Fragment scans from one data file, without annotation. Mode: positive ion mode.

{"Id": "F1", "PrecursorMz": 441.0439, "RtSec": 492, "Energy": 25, "mz": [105.0329, 224.0290, 236.0226, 237.0262, 240.0031, 241.0064, 254.0333, 265.0504, 265.0684, 265.1048, 311.1238, 399.0762], "intensity": [4, 11, 10, 5, 100, 6, 5, 6, 4, 5, 6, 5]}

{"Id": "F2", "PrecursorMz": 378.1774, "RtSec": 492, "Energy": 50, "mz": [56.9648, 114.0662, 164.9998, 191.0028, 234.0212], "intensity": [3, 100, 7, 4, 11]}

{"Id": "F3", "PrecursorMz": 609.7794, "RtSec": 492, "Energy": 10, "mz": [57.0486, 57.0674, 58.9763, 70.0094, 76.1094, 132.1457, 135.9227, 183.8792, 222.9208, 248.1480, 255.7161, 276.1990, 285.3271, 388.2473, 399.8318, 438.2834, 448.6967, 460.9576, 484.3186, 518.2279, 524.1503, 532.2332, 535.8448, 548.9439, 559.5120, 569.6124, 579.6868, 585.0874, 609.7794], "intensity": [3, 3, 3, 6, 4, 4, 6, 6, 6, 7, 6, 6, 6, 5, 5, 6, 6, 5, 5, 4, 3, 6, 5, 4, 6, 7, 5, 6, 100]}

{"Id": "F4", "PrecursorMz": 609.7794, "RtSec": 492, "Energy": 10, "mz": [50.0350, 90.0815, 129.9347, 163.8052, 181.8930, 189.8885, 205.0348, 273.0473, 325.7483, 326.0621, 367.0048, 368.0072, 369.0054, 385.0182, 396.4758, 456.1918, 460.9672, 588.3581, 600.7740, 601.2712, 609.7792], "intensity": [2, 4, 3, 4, 4, 4, 4, 4, 4, 4, 17, 5, 5, 5, 4, 4, 4, 4, 10, 8, 100]}

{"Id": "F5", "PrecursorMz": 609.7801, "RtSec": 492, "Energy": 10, "mz": [50.9109, 50.9963, 104.0922, 144.8493, 147.0638, 178.2295, 295.9595, 298.0759, 322.2179, 324.0792, 346.0915, 434.0689, 437.1612, 437.2023, 445.0250, 448.9819, 465.4442, 509.9482, 557.7260, 562.2139, 600.7738, 601.2709, 609.7792], "intensity": [2, 1, 3, 1, 2, 5, 2, 2, 3, 3, 3, 3, 2, 3, 3, 2, 2, 3, 3, 3, 8, 6, 100]}

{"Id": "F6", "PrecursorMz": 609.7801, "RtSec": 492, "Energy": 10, "mz": [56.9116, 75.0492, 79.1073, 240.8494, 260.1335, 513.3913, 515.9720, 524.9268, 529.1934, 600.7729, 601.2725, 609.7798], "intensity": [3, 3, 2, 3, 3, 3, 3, 3, 3, 4, 5, 100]}

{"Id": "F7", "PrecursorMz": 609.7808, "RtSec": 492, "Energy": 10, "mz": [120.0171, 194.8223, 196.7653, 241.7343, 243.1348, 280.1575, 367.0046, 385.7854, 431.6652, 445.1091, 480.0858, 557.0521, 600.7722, 601.2733, 609.7794], "intensity": [2, 1, 2, 2, 3, 1, 9, 2, 1, 1, 2, 2, 8, 5, 100]}

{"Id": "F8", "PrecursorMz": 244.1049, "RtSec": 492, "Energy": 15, "mz": [156.0901], "intensity": [100]}

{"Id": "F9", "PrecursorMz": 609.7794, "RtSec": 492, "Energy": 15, "mz": [53.0677, 80.0440, 97.1077, 100.9376, 145.9115, 155.1233, 161.0915, 183.2045, 212.8377, 214.1303, 323.0163, 328.7646, 329.1566, 351.0337, 364.6741, 367.0050, 368.0079, 369.0084, 385.0153, 394.8428, 434.0532, 480.0833, 524.7424, 558.4473, 600.7735, 601.2730, 609.7791], "intensity": [2, 3, 2, 3, 2, 2, 1, 2, 3, 5, 15, 2, 3, 3, 3, 42, 8, 2, 3, 3, 3, 4, 4, 2, 5, 8, 100]}

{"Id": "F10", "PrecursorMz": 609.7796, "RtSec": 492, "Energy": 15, "mz": [146.8416, 212.2287, 227.2410, 250.2266, 312.6696, 355.0703, 368.8027, 369.7434, 435.0872, 441.8773, 444.8846, 464.0054, 483.2491, 507.8143, 515.0552, 594.7079, 600.7808, 601.2729, 601.7690, 604.1790, 609.7795], "intensity": [6, 6, 6, 7, 4, 9, 5, 5, 7, 7, 7, 6, 6, 6, 6, 6, 6, 6, 6, 6, 100]}

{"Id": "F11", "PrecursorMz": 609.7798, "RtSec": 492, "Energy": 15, "mz": [65.8927, 111.8488, 208.1632, 219.8838, 220.2733, 222.0858, 279.0355, 323.0129, 330.7027, 367.0056, 434.0477, 524.7442, 546.2541, 600.7737, 601.0863, 601.2709, 609.7791], "intensity": [3, 3, 3, 2, 4, 3, 3, 3, 3, 5, 4, 6, 3, 8, 4, 12, 100]}

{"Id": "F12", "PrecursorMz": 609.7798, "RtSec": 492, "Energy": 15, "mz": [60.0264, 73.9143, 131.9949, 183.8352, 214.1299, 323.0154, 329.1560, 356.7932, 358.2486, 367.0050, 370.0593, 425.4648, 464.1701, 471.0540, 499.2695, 524.7441, 548.2416, 554.2643, 578.6000, 600.7741, 601.2683, 609.7794], "intensity": [2, 2, 2, 3, 7, 3, 3, 3, 3, 6, 3, 3, 3, 3, 3, 7, 3, 4, 3, 11, 9, 100]}

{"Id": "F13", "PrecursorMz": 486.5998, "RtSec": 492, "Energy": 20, "mz": [105.0313, 106.0346, 162.0530, 180.0636, 181.0670, 202.0458, 224.0278, 306.9506, 469.0006], "intensity": [59, 4, 5, 100, 8, 4, 10, 6, 4]}

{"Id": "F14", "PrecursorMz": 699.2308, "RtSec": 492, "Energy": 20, "mz": [178.2263, 435.1216], "intensity": [5, 100]}

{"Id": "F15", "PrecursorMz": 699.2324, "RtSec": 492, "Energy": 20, "mz": [265.1181, 435.1209], "intensity": [4, 100]}

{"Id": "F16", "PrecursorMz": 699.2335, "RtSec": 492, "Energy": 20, "mz": [303.0653, 435.1215], "intensity": [4, 100]}

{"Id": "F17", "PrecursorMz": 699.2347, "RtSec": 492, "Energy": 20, "mz": [435.1215, 436.1241], "intensity": [100, 10]}

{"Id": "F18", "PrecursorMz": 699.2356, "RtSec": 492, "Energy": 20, "mz": [435.1216], "intensity": [100]}

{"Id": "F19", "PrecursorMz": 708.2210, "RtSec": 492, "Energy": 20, "mz": [60.0079, 82.1015, 90.9215, 110.0965, 122.8622, 130.0502, 144.8641, 147.9762, 265.1191, 277.0488, 330.7899, 373.1380, 443.1093, 444.1082, 445.1046, 478.0323, 520.4392, 532.2091, 668.9828], "intensity": [3, 5, 5, 4, 5, 11, 5, 5, 20, 5, 5, 5, 18, 100, 4, 5, 5, 5, 5]}

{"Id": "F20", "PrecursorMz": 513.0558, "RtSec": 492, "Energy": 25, "mz": [328.0491, 390.0265, 410.0319, 411.0355, 423.0317, 424.0294, 425.0315], "intensity": [4, 7, 40, 4, 4, 100, 8]}

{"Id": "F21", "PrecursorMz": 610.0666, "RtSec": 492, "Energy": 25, "mz": [202.0450, 224.0270, 328.0487, 388.0304, 431.0173, 431.5179, 432.0152, 432.5165, 433.0217], "intensity": [3, 4, 3, 12, 10, 6, 100, 33, 6]}

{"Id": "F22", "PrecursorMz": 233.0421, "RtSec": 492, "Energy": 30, "mz": [98.9750, 116.9852, 134.9953, 151.0378, 152.0410, 172.9742, 190.9846, 208.9950], "intensity": [38, 20, 6, 100, 7, 10, 29, 5]}

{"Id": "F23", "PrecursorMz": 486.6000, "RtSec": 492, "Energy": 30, "mz": [105.0312, 106.0346, 162.0530, 180.0637, 181.0672, 224.0278, 453.0276, 469.0005], "intensity": [100, 6, 3, 42, 3, 11, 5, 4]}

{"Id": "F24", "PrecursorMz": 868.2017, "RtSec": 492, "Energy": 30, "mz": [130.0497, 136.0756, 247.1078, 259.0755, 265.1184, 277.0862, 303.0656, 321.0754, 327.1017, 341.0204, 344.1284, 357.9903, 377.1168, 384.0063, 395.1278, 412.0012, 431.1230, 449.1024, 461.1858, 462.1702, 479.1964, 480.1449, 501.0639, 502.1046, 503.0803, 505.1749, 523.1861, 524.1343, 529.0590, 567.1760, 604.0933], "intensity": [5, 5, 12, 100, 4, 26, 5, 14, 7, 4, 72, 4, 11, 5, 8, 6, 3, 14, 7, 8, 34, 13, 5, 3, 4, 3, 16, 71, 39, 42, 4]}

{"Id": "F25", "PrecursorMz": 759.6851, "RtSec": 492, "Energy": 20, "mz": [51.9602, 70.0653, 133.0912, 141.0666, 160.1409, 178.2225, 186.0876, 187.0715, 187.1080, 188.1114, 243.1097, 244.1302, 261.1194, 265.1167, 268.1295, 270.1118, 286.2945, 354.9918, 357.1770, 358.1799, 369.4477, 372.1513, 399.7097, 417.5005, 454.2304, 455.2287, 511.2501, 542.2137, 646.5675, 656.2203, 682.1911, 685.3252], "intensity": [4, 31, 4, 3, 5, 9, 12, 6, 100, 7, 7, 7, 14, 10, 8, 5, 5, 6, 55, 9, 5, 29, 4, 5, 33, 5, 6, 4, 5, 4, 5, 4]}

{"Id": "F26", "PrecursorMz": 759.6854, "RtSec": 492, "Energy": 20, "mz": [70.0654, 91.1004, 129.1023, 186.0875, 187.0715, 187.1080, 188.1117, 243.1090, 244.0939, 244.1301, 261.1198, 265.1166, 301.1152, 339.1685, 354.1417, 357.1776, 358.1805, 372.1525, 373.1570, 408.0269, 454.2297, 455.2350, 665.0952], "intensity": [25, 3, 3, 5, 6, 100, 6, 4, 4, 3, 11, 5, 3, 4, 7, 47, 6, 15, 3, 3, 23, 5, 3]}

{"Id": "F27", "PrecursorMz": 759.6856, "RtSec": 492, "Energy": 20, "mz": [70.0652, 95.8929, 109.8498, 138.1706, 178.8053, 185.8158, 186.0876, 187.0718, 187.1083, 188.1115, 189.0532, 243.1081, 261.1201, 293.3136, 306.8420, 316.7799, 345.1305, 354.1414, 357.1776, 358.1811, 359.7905, 372.1520, 383.4323, 385.1420, 413.9662, 454.2313, 561.2394, 756.1016], "intensity": [20, 5, 6, 5, 5, 6, 8, 8, 100, 6, 5, 6, 17, 5, 6, 5, 5, 6, 46, 6, 5, 22, 6, 5, 5, 29, 6, 7]}

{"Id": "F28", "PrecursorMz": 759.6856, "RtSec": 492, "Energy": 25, "mz": [70.0654, 84.0809, 129.1024, 159.0767, 186.0877, 187.0719, 187.1082, 188.1119, 243.1086, 244.0935, 244.1297, 261.1202, 268.1300, 301.1155, 344.1572, 354.1416, 354.2152, 357.1776, 358.1815, 372.1518, 429.2106, 454.2305, 455.2335], "intensity": [45, 3, 4, 4, 7, 10, 100, 8, 8, 4, 4, 15, 5, 4, 3, 8, 5, 40, 7, 16, 3, 23, 4]}

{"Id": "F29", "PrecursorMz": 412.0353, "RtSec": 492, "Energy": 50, "mz": [55.9324, 91.0525, 95.0474, 101.9619, 105.0318, 118.0635, 150.9826, 151.9906, 166.0062, 167.0015, 167.9855, 176.9860, 177.9938, 179.0016, 179.9857, 193.0173, 193.9888, 194.9966, 196.0050, 205.9889, 206.9966, 207.0079, 208.0045, 211.9994, 219.0206, 223.0156, 223.9996, 224.0272, 225.0224, 253.0175, 267.0334, 271.0283, 285.0442, 309.0315, 327.0423, 341.0579], "intensity": [10, 4, 5, 15, 41, 92, 30, 7, 5, 15, 24, 7, 11, 71, 4, 5, 24, 22, 4, 32, 8, 4, 100, 6, 8, 5, 17, 8, 13, 10, 4, 10, 4, 5, 9, 3]}

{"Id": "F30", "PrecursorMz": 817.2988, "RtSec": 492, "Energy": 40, "mz": [234.0213, 259.0752, 263.0682, 263.0970, 275.0473, 287.1003, 289.0755, 293.0580, 307.0870, 324.9667, 331.1318, 381.1391, 425.1287], "intensity": [4, 5, 7, 16, 6, 4, 3, 5, 100, 3, 3, 7, 22]}

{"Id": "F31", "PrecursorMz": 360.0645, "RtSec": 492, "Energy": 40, "mz": [85.0286, 157.9902, 165.0000, 175.0167, 189.9952, 191.0030, 208.0058, 209.0136, 214.0316, 221.0811, 232.0422, 234.0214, 243.0429, 275.0480, 293.0586], "intensity": [4, 13, 17, 3, 4, 20, 20, 7, 4, 5, 10, 100, 6, 11, 4]}

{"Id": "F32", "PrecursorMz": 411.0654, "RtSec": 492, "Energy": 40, "mz": [240.0006, 248.9868, 258.0113, 258.9712, 276.0218, 276.9819, 281.0272, 325.0533], "intensity": [5, 4, 100, 20, 5, 3, 5, 3]}

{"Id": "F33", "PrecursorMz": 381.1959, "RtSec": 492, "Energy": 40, "mz": [117.0852, 156.9905, 157.9986, 167.0001, 175.0012, 193.0031, 194.0011, 205.0969, 205.1334, 206.0808, 216.1131, 238.0655, 247.0378, 249.0531, 256.0759, 277.0484, 278.0464, 281.1076, 340.1124, 358.1228], "intensity": [100, 11, 7, 4, 4, 4, 22, 4, 8, 3, 9, 6, 7, 4, 4, 4, 7, 3, 19, 12]}

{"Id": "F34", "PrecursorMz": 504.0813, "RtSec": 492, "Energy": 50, "mz": [56.9642, 105.0328, 118.0644, 144.9803, 162.9909, 174.0222, 178.0170, 192.0328, 193.0359, 196.0277, 210.0433, 211.0468, 218.0122, 228.0537, 236.0226, 237.0260, 254.0333], "intensity": [10, 6, 3, 6, 4, 4, 7, 100, 5, 11, 94, 4, 14, 7, 83, 5, 43]}

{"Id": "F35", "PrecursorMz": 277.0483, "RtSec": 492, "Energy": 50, "mz": [56.9648, 91.0543, 91.9642, 100.9645, 112.9771, 114.9927, 116.9845, 117.9796, 118.9750, 129.9798, 130.0036, 130.9876, 133.0033, 133.9747, 142.0176, 142.9876, 145.9747, 147.9904, 148.0142, 148.9980, 156.9907, 157.9985, 160.0281, 160.9982, 167.0002, 168.0082, 176.0004, 179.0003, 181.0032, 181.0158, 185.0108, 191.0001, 193.0033, 194.0009, 210.0061, 234.0061], "intensity": [6, 26, 13, 9, 6, 7, 10, 4, 10, 5, 45, 8, 7, 5, 5, 33, 5, 6, 7, 6, 4, 21, 5, 29, 100, 10, 4, 4, 8, 9, 5, 6, 23, 5, 5, 7]}

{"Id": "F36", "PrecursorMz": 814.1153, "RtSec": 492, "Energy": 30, "mz": [224.0256, 312.9587, 336.9588, 354.9695, 390.0245, 429.0093, 430.0168, 457.0044, 458.0081, 475.0150, 476.0186, 614.0742], "intensity": [21, 6, 21, 14, 5, 5, 4, 100, 8, 64, 5, 12]}

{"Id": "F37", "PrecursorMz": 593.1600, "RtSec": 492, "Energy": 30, "mz": [240.0004, 255.1021, 258.0112, 273.1125, 276.0215, 307.0428, 325.0535, 348.0695, 351.0330, 369.0434, 420.1274], "intensity": [3, 10, 65, 10, 3, 13, 100, 4, 14, 65, 6]}

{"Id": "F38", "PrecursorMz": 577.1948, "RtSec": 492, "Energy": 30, "mz": [152.0319, 204.0091, 206.0248, 232.9026, 240.9608, 247.0508, 258.9715, 265.1157, 291.0647, 307.0437, 309.0759, 326.0140, 335.0679, 335.0912, 350.1997, 393.9926, 408.7188, 411.9996, 447.9855, 518.3478, 559.9203], "intensity": [9, 4, 8, 3, 3, 4, 6, 4, 7, 3, 17, 5, 100, 3, 3, 4, 3, 4, 6, 3, 3]}

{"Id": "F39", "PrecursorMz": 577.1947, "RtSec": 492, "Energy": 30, "mz": [152.0320, 206.0250, 258.9710, 265.1165, 291.0654, 309.0757, 326.0141, 335.0678, 353.0659], "intensity": [6, 8, 4, 4, 5, 12, 5, 100, 4]}

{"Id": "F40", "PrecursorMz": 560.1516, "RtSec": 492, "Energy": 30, "mz": [105.0307, 118.0624, 202.0453, 224.0276, 254.0317, 293.1113, 311.1223, 312.1245, 329.1331, 330.1352, 337.1018, 354.9805, 355.1123, 372.9910, 381.0913, 382.0938, 385.0692, 398.9710, 399.0991, 399.9365, 399.9774, 416.9806, 417.9878, 468.9996], "intensity": [6, 4, 3, 5, 4, 4, 100, 13, 64, 8, 5, 3, 6, 4, 25, 4, 4, 13, 3, 3, 10, 21, 14, 8]}

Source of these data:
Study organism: Homo sapiens
Data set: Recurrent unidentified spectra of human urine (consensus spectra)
